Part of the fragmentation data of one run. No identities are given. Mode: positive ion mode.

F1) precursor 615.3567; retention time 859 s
79.054 : 26
81.045 : 28
91.054 : 38
93.070 : 48
95.086 : 32
105.071 : 32
107.086 : 30
117.070 : 38
119.086 : 24
121.102 : 29
122.071 : 999
123.080 : 47
131.085 : 44
133.101 : 36
145.101 : 36
150.067 : 32
159.117 : 40
249.135 : 104
271.109 : 32
281.107 : 61
283.122 : 107
295.163 : 25
297.123 : 106
299.142 : 25
323.154 : 155
535.253 : 46
571.276 : 45
583.354 : 42

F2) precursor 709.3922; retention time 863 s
102.055 : 30
141.102 : 999
142.106 : 59
236.069 : 97
288.231 : 24
289.216 : 42
306.243 : 93
559.421 : 153
560.443 : 66
635.421 : 28

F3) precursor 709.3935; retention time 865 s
102.055 : 30
119.085 : 22
141.102 : 999
142.106 : 44
149.133 : 24
236.069 : 108
289.216 : 53
306.243 : 119
559.439 : 176
560.428 : 48
569.322 : 24
635.422 : 30

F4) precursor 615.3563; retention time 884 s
79.054 : 29
81.044 : 47
81.070 : 28
91.054 : 43
93.070 : 39
95.086 : 24
105.070 : 34
117.071 : 25
119.085 : 32
121.065 : 23
122.071 : 999
123.079 : 54
131.085 : 43
133.101 : 36
145.102 : 30
150.066 : 22
157.102 : 21
159.118 : 26
249.135 : 115
281.108 : 30
283.123 : 100
421.198 : 25
583.355 : 21

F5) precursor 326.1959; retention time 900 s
308.170 : 999

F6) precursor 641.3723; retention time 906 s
79.054 : 28
81.045 : 35
91.054 : 49
93.070 : 40
95.085 : 27
105.070 : 35
107.086 : 26
117.070 : 36
119.086 : 44
122.071 : 999
123.075 : 23
123.079 : 27
129.070 : 21
131.086 : 38
133.101 : 30
143.086 : 24
145.101 : 34
150.066 : 28
221.140 : 23
231.124 : 20
249.135 : 104
255.127 : 21
281.107 : 51
283.122 : 79
295.158 : 33
323.154 : 130
351.208 : 37
609.371 : 22

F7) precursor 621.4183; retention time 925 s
184.074 : 999

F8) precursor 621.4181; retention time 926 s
184.074 : 999

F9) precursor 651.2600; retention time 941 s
184.073 : 21
336.120 : 742
337.124 : 999
338.126 : 698

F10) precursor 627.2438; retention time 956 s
122.071 : 63
184.073 : 31
465.237 : 30
491.220 : 35
495.244 : 210
496.247 : 65
505.223 : 59
506.241 : 41
519.218 : 37
521.268 : 35
522.241 : 45
523.237 : 53
524.255 : 28
526.237 : 148
527.235 : 31
533.234 : 84
540.253 : 65
549.231 : 114
550.153 : 98
550.238 : 999
551.242 : 301
554.148 : 68
554.233 : 733
555.237 : 190
563.248 : 33
565.263 : 46
567.243 : 187
568.246 : 70

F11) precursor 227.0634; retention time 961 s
100.112 : 21
124.021 : 10
157.100 : 6
171.117 : 6
181.101 : 5
185.096 : 9
185.133 : 9
199.111 : 9
209.096 : 7
209.164 : 7
227.064 : 999

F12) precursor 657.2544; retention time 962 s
467.244 : 41
495.239 : 98
496.257 : 43
505.237 : 41
510.241 : 67
511.174 : 58
511.234 : 643
512.254 : 256
525.114 : 58
525.151 : 110
525.229 : 999
526.233 : 247
526.299 : 48
535.251 : 126
536.257 : 132
537.235 : 73
538.232 : 38
539.163 : 92
539.246 : 800
540.250 : 263
553.263 : 120
554.266 : 39
558.264 : 55
570.180 : 43
570.268 : 332
571.270 : 96
597.258 : 237
598.260 : 81

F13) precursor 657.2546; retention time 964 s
467.244 : 45
495.239 : 108
496.244 : 47
510.241 : 78
511.173 : 56
511.234 : 695
512.253 : 283
525.115 : 61
525.150 : 96
525.229 : 999
526.232 : 330
526.300 : 51
535.251 : 129
536.257 : 129
537.236 : 91
538.236 : 47
539.126 : 46
539.163 : 88
539.246 : 863
540.249 : 318
553.263 : 124
554.266 : 57
558.248 : 49
570.266 : 360
571.269 : 130
585.292 : 52
597.257 : 208
598.260 : 99

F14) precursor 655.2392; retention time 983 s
122.071 : 43
447.219 : 45
465.230 : 31
475.214 : 40
477.227 : 87
478.232 : 34
493.223 : 108
502.202 : 40
503.208 : 47
507.240 : 137
508.154 : 49
508.185 : 53
508.247 : 999
509.263 : 272
510.223 : 86
523.235 : 147
524.241 : 110
533.218 : 115
534.225 : 188
535.238 : 81
537.146 : 30
537.213 : 420
538.216 : 124
551.228 : 81
568.249 : 190
569.236 : 69
595.239 : 111
596.242 : 37

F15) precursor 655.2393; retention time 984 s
447.220 : 41
465.228 : 32
475.216 : 42
477.228 : 99
479.251 : 32
493.224 : 114
494.229 : 31
502.199 : 38
503.208 : 49
507.240 : 125
508.155 : 52
508.185 : 49
508.247 : 999
509.261 : 283
510.221 : 92
523.235 : 151
524.241 : 109
533.218 : 111
534.225 : 191
535.237 : 89
537.145 : 32
537.213 : 398
538.215 : 129
551.228 : 85
568.249 : 180
569.251 : 53
595.239 : 104
596.241 : 38

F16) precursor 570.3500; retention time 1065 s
86.096 : 111
87.099 : 31
104.107 : 47
125.000 : 84
184.073 : 999
185.077 : 357
186.078 : 229

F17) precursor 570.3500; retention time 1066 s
86.096 : 112
87.100 : 41
104.107 : 45
125.000 : 109
127.004 : 23
184.073 : 999
185.077 : 400
186.078 : 258

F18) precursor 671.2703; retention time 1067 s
467.245 : 110
481.260 : 203
482.267 : 262
483.254 : 66
507.242 : 71
508.248 : 69
509.255 : 148
511.236 : 61
512.240 : 75
524.241 : 108
525.255 : 709
526.241 : 208
526.260 : 235
535.233 : 167
536.240 : 185
537.252 : 70
539.270 : 116
540.272 : 145
551.230 : 72
553.175 : 73
553.244 : 999
554.247 : 324
567.260 : 179
568.269 : 65
584.263 : 355
585.266 : 119
611.270 : 185
612.274 : 67

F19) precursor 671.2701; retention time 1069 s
149.097 : 67
184.073 : 97
203.143 : 64
467.254 : 75
481.261 : 210
482.268 : 243
483.250 : 96
509.253 : 106
511.249 : 55
512.256 : 80
524.244 : 92
525.147 : 86
525.237 : 624
525.275 : 719
526.269 : 135
535.250 : 187
536.258 : 154
539.265 : 132
540.272 : 120
551.247 : 64
553.175 : 119
553.262 : 999
554.265 : 177
567.279 : 148
584.283 : 322
585.287 : 62
599.312 : 57
611.273 : 236

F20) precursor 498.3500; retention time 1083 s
86.096 : 84
87.100 : 24
104.108 : 32
125.000 : 51
184.073 : 999
185.077 : 451
186.078 : 340

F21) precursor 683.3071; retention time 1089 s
104.107 : 343
184.074 : 999
609.296 : 277
610.300 : 540
611.309 : 304
624.318 : 964

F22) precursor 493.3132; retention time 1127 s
86.096 : 24
125.000 : 6
155.067 : 6
163.016 : 17
171.063 : 7
184.073 : 7
215.091 : 5
243.121 : 5
381.188 : 8
421.239 : 10
433.279 : 5
493.314 : 999

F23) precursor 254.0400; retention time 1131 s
131.073 : 38
158.097 : 236
173.120 : 999
174.123 : 53
254.036 : 668

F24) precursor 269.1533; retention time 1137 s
85.028 : 57
125.060 : 26
143.086 : 13
145.102 : 13
147.081 : 16
157.101 : 27
159.116 : 15
169.101 : 14
170.109 : 13
171.117 : 22
183.118 : 21
185.132 : 55
194.110 : 13
199.149 : 20
209.132 : 43
211.112 : 32
213.128 : 23
213.163 : 21
223.149 : 17
226.135 : 31
227.143 : 163
241.160 : 13
241.197 : 13
249.035 : 13
251.144 : 22
251.181 : 15
254.109 : 42
269.156 : 999

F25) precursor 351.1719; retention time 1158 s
133.101 : 875
183.117 : 999

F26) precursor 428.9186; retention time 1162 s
142.922 : 36
144.919 : 53
182.935 : 22
209.000 : 28
210.008 : 999
211.013 : 67
212.005 : 235
235.016 : 38
247.016 : 35
248.023 : 169
249.032 : 35
250.020 : 34
261.031 : 110
263.027 : 29
284.024 : 26
318.993 : 28
320.989 : 20
390.944 : 31
392.943 : 117
428.919 : 487

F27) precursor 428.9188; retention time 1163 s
142.922 : 34
144.919 : 46
181.005 : 26
209.000 : 32
210.008 : 999
211.017 : 35
212.005 : 255
247.015 : 45
248.024 : 149
249.032 : 32
250.022 : 41
261.031 : 92
343.193 : 31
364.952 : 24
390.953 : 35
392.943 : 124
428.920 : 447

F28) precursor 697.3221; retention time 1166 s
72.041 : 102
86.097 : 214
99.037 : 88
104.107 : 410
121.102 : 96
132.103 : 172
139.153 : 104
140.007 : 105
159.118 : 102
184.074 : 999
248.177 : 93
281.154 : 103
386.398 : 94
410.449 : 107
551.287 : 201
565.307 : 164
581.077 : 100
586.414 : 104
623.311 : 226
624.321 : 653
625.327 : 243
632.923 : 107
638.338 : 268

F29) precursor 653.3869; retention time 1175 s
95.085 : 132
121.101 : 187
137.095 : 210
184.073 : 999
185.076 : 250
362.328 : 125
547.237 : 452
593.278 : 543

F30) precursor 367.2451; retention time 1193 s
201.073 : 18
367.246 : 999

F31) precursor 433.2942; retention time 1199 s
79.054 : 113
81.070 : 141
83.049 : 200
91.054 : 143
93.069 : 184
95.085 : 188
97.065 : 109
105.070 : 129
107.085 : 125
109.101 : 96
117.070 : 80
119.085 : 197
121.065 : 265
121.101 : 118
125.059 : 168
129.070 : 84
131.086 : 141
133.101 : 166
135.117 : 108
143.070 : 999
145.101 : 120
147.117 : 145
157.101 : 141
159.117 : 128
161.133 : 81
173.132 : 91
175.148 : 117
433.300 : 621

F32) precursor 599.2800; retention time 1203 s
70.065 : 43
113.071 : 44
114.055 : 41
115.086 : 177
116.071 : 24
116.090 : 63
135.118 : 24
376.892 : 23
422.245 : 22
423.253 : 24
453.230 : 43
468.252 : 28
478.273 : 28
479.270 : 82
504.258 : 41
505.249 : 237
509.302 : 39
510.306 : 46
511.297 : 194
523.282 : 45
526.265 : 58
537.277 : 194
553.297 : 72
554.284 : 92
555.218 : 95
555.304 : 999
556.967 : 23

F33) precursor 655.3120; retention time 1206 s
437.233 : 119
452.257 : 113
481.223 : 661
482.229 : 360
495.239 : 624
496.245 : 614
497.248 : 146
519.238 : 291
520.242 : 128
522.241 : 200
523.281 : 471
524.280 : 291
533.255 : 366
534.260 : 197
536.242 : 113
537.248 : 206
551.266 : 526
552.285 : 216
553.264 : 237
563.247 : 155
567.280 : 214
568.286 : 999
569.289 : 350
577.264 : 221
582.303 : 231
595.279 : 383
596.283 : 160
611.327 : 127

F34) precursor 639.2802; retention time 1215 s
184.073 : 159
483.231 : 151
489.242 : 451
490.246 : 235
501.243 : 204
506.245 : 213
507.255 : 348
515.260 : 640
516.255 : 186
517.240 : 291
529.240 : 864
530.244 : 329
533.256 : 282
534.263 : 183
535.252 : 363
545.260 : 496
546.262 : 252
548.258 : 179
551.268 : 245
561.270 : 999
562.256 : 359
579.281 : 336
580.289 : 550
581.277 : 200
589.266 : 883
590.270 : 316
607.279 : 237
621.296 : 366

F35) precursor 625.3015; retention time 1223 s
434.220 : 27
435.219 : 60
465.238 : 35
477.242 : 35
478.236 : 94
479.246 : 91
480.262 : 33
491.248 : 41
505.277 : 29
510.277 : 34
521.193 : 23
521.271 : 280
522.260 : 117
533.273 : 22
538.274 : 24
547.286 : 35
565.172 : 51
565.213 : 118
565.301 : 999
566.176 : 30
566.216 : 36
566.304 : 372
581.298 : 198
582.303 : 64
593.298 : 46
596.287 : 23
597.330 : 32
607.316 : 67

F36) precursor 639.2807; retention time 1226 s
457.201 : 127
475.210 : 168
487.210 : 162
489.229 : 158
493.237 : 84
503.219 : 408
506.242 : 115
507.234 : 91
515.244 : 440
516.255 : 95
531.218 : 183
533.256 : 137
545.254 : 372
546.275 : 88
547.236 : 93
548.257 : 107
551.269 : 110
561.180 : 87
561.249 : 999
562.253 : 249
563.248 : 156
579.262 : 175
580.286 : 288
581.277 : 101
589.264 : 575
590.248 : 130
607.275 : 119
621.293 : 340

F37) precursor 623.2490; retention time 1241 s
60.974 : 30
73.995 : 42
91.953 : 35
101.966 : 36
130.097 : 37
220.884 : 39
225.869 : 38
281.186 : 43
477.241 : 220
491.221 : 390
492.268 : 89
501.245 : 115
505.238 : 315
519.254 : 69
536.260 : 999
547.372 : 46
551.279 : 42
563.275 : 143
565.265 : 86
576.016 : 47

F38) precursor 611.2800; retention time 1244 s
461.235 : 104
476.230 : 88
477.234 : 131
478.239 : 192
479.246 : 80
487.242 : 376
488.226 : 90
501.234 : 178
504.263 : 112
505.253 : 371
506.236 : 92
515.254 : 92
517.266 : 486
519.247 : 158
523.270 : 221
532.260 : 122
533.182 : 104
533.263 : 999
543.249 : 104
550.271 : 117
551.276 : 369
552.283 : 696
561.174 : 87
561.261 : 664
565.289 : 148
579.273 : 193
593.194 : 87
593.289 : 537

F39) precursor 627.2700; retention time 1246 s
451.225 : 89
452.215 : 166
453.219 : 279
466.232 : 230
467.235 : 542
468.242 : 300
479.282 : 98
481.262 : 78
493.274 : 93
494.280 : 172
495.267 : 520
496.286 : 93
504.262 : 88
505.250 : 351
511.239 : 115
521.267 : 98
523.260 : 543
525.256 : 366
528.279 : 85
538.273 : 143
539.259 : 404
540.199 : 119
540.280 : 999
549.241 : 202
566.267 : 71
567.181 : 95
567.269 : 634
583.303 : 97

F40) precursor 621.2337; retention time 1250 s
445.244 : 75
446.245 : 39
459.217 : 46
472.233 : 41
473.234 : 181
474.156 : 53
474.185 : 67
474.241 : 999
475.247 : 299
476.231 : 35
486.202 : 35
488.219 : 49
489.227 : 202
490.235 : 291
491.241 : 72
499.212 : 188
500.219 : 273
501.226 : 116
516.269 : 29
517.240 : 52
517.284 : 58
518.289 : 28
534.161 : 50
534.242 : 476
535.245 : 171
545.258 : 68
561.246 : 53
577.284 : 54

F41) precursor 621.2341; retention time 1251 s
445.243 : 81
446.247 : 39
459.216 : 55
472.230 : 59
473.233 : 181
474.156 : 57
474.184 : 69
474.241 : 999
475.247 : 328
476.220 : 42
487.224 : 40
488.232 : 46
489.241 : 184
490.234 : 293
491.252 : 71
499.212 : 199
500.219 : 276
501.240 : 125
516.260 : 62
517.275 : 118
518.278 : 55
534.161 : 50
534.243 : 463
535.246 : 161
545.271 : 137
546.261 : 49
561.260 : 79
577.301 : 89

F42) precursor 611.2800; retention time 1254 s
461.233 : 118
477.222 : 142
478.236 : 104
479.242 : 96
485.244 : 74
486.247 : 76
487.240 : 329
488.221 : 74
496.283 : 82
501.230 : 80
504.255 : 87
505.252 : 162
506.272 : 70
515.238 : 127
516.260 : 68
517.250 : 410
523.271 : 151
531.254 : 119
532.242 : 137
533.178 : 74
533.245 : 999
543.244 : 99
550.264 : 97
551.256 : 271
552.264 : 384
561.240 : 676
579.251 : 159
593.286 : 400

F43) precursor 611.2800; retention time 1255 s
461.234 : 69
477.233 : 107
478.239 : 140
479.246 : 62
485.244 : 74
487.241 : 444
488.221 : 94
496.281 : 64
501.229 : 105
504.257 : 79
505.255 : 178
515.252 : 177
516.263 : 80
517.250 : 439
519.243 : 64
523.267 : 143
531.254 : 76
532.244 : 173
533.245 : 999
543.243 : 102
550.267 : 105
551.257 : 238
552.264 : 446
559.251 : 61
561.167 : 68
561.256 : 673
579.254 : 146
593.285 : 401

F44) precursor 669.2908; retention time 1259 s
437.233 : 196
451.250 : 525
452.257 : 540
481.224 : 429
482.229 : 262
495.239 : 746
496.245 : 484
505.266 : 254
522.243 : 205
533.272 : 953
534.276 : 330
537.295 : 468
538.296 : 381
550.257 : 143
551.284 : 232
565.301 : 869
566.163 : 130
566.304 : 320
567.281 : 303
577.267 : 246
581.298 : 201
582.213 : 124
582.305 : 999
583.308 : 317
591.284 : 250
592.288 : 164
609.296 : 280
623.313 : 124

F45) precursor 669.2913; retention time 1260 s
451.261 : 154
480.301 : 224
495.239 : 238
508.146 : 188
509.136 : 348
509.271 : 134
523.171 : 111
523.250 : 999
533.273 : 391
536.146 : 114
537.291 : 185
538.298 : 182
549.148 : 130
551.285 : 412
552.141 : 294
553.144 : 579
554.138 : 150
564.177 : 347
565.182 : 624
565.300 : 392
566.176 : 151
567.281 : 450
582.176 : 161
582.206 : 158
582.306 : 993
591.284 : 142
609.296 : 266
641.207 : 111

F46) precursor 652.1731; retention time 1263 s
490.132 : 30
491.138 : 55
494.152 : 138
505.144 : 149
507.134 : 46
517.109 : 80
518.163 : 57
519.174 : 62
520.146 : 589
522.163 : 49
531.141 : 46
533.140 : 199
535.161 : 218
536.170 : 79
546.148 : 377
547.138 : 353
549.153 : 39
550.159 : 334
551.131 : 52
558.164 : 40
563.167 : 41
564.176 : 108
565.146 : 95
574.162 : 39
576.174 : 48
592.078 : 113
592.173 : 999
596.166 : 34

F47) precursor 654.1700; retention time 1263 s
493.130 : 74
496.151 : 132
507.144 : 166
519.106 : 68
520.161 : 72
521.156 : 89
522.145 : 569
523.135 : 212
535.139 : 240
536.145 : 94
537.160 : 237
537.301 : 175
538.164 : 150
539.180 : 68
544.258 : 250
548.148 : 390
549.142 : 334
550.144 : 80
552.158 : 342
553.150 : 113
566.159 : 152
567.155 : 80
576.142 : 72
576.268 : 255
594.077 : 104
594.173 : 999
595.176 : 327
604.285 : 132

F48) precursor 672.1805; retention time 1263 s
79.874 : 54
104.107 : 159
125.000 : 64
159.131 : 59
161.095 : 58
171.119 : 61
180.183 : 52
184.073 : 348
261.949 : 57
511.149 : 133
525.145 : 207
538.146 : 137
539.057 : 99
539.145 : 488
566.176 : 209
567.091 : 125
567.178 : 999
585.172 : 303
636.793 : 54

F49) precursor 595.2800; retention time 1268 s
449.225 : 33
460.232 : 23
461.226 : 66
462.234 : 101
463.240 : 74
475.249 : 24
493.260 : 23
494.260 : 41
506.224 : 30
507.227 : 67
533.254 : 60
534.258 : 193
535.161 : 49
535.193 : 55
535.261 : 999
536.266 : 39
563.267 : 21
566.258 : 30
567.289 : 45
595.282 : 997

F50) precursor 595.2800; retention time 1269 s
448.225 : 25
449.233 : 29
460.231 : 23
461.228 : 80
462.232 : 98
463.240 : 77
475.252 : 21
489.269 : 21
494.260 : 42
506.239 : 25
507.243 : 69
533.256 : 70
534.258 : 225
535.160 : 51
535.196 : 91
535.260 : 999
536.264 : 63
566.263 : 37
567.288 : 41

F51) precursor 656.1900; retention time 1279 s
494.110 : 29
495.162 : 31
496.151 : 374
497.156 : 53
521.133 : 56
522.033 : 49
522.066 : 72
522.130 : 999
523.036 : 37
523.069 : 61
523.133 : 827
524.139 : 96
539.175 : 52
554.157 : 50
555.179 : 40
580.156 : 50
581.141 : 48
595.187 : 23
596.091 : 28
596.188 : 271
597.191 : 45

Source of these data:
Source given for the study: environmental samples
MS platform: Q Exactive
Preparation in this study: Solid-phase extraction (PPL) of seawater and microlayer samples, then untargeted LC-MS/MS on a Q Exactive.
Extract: solid-phase extraction (PPL)
Setting: seaspray mesocosm
Material: total organic matter
Project: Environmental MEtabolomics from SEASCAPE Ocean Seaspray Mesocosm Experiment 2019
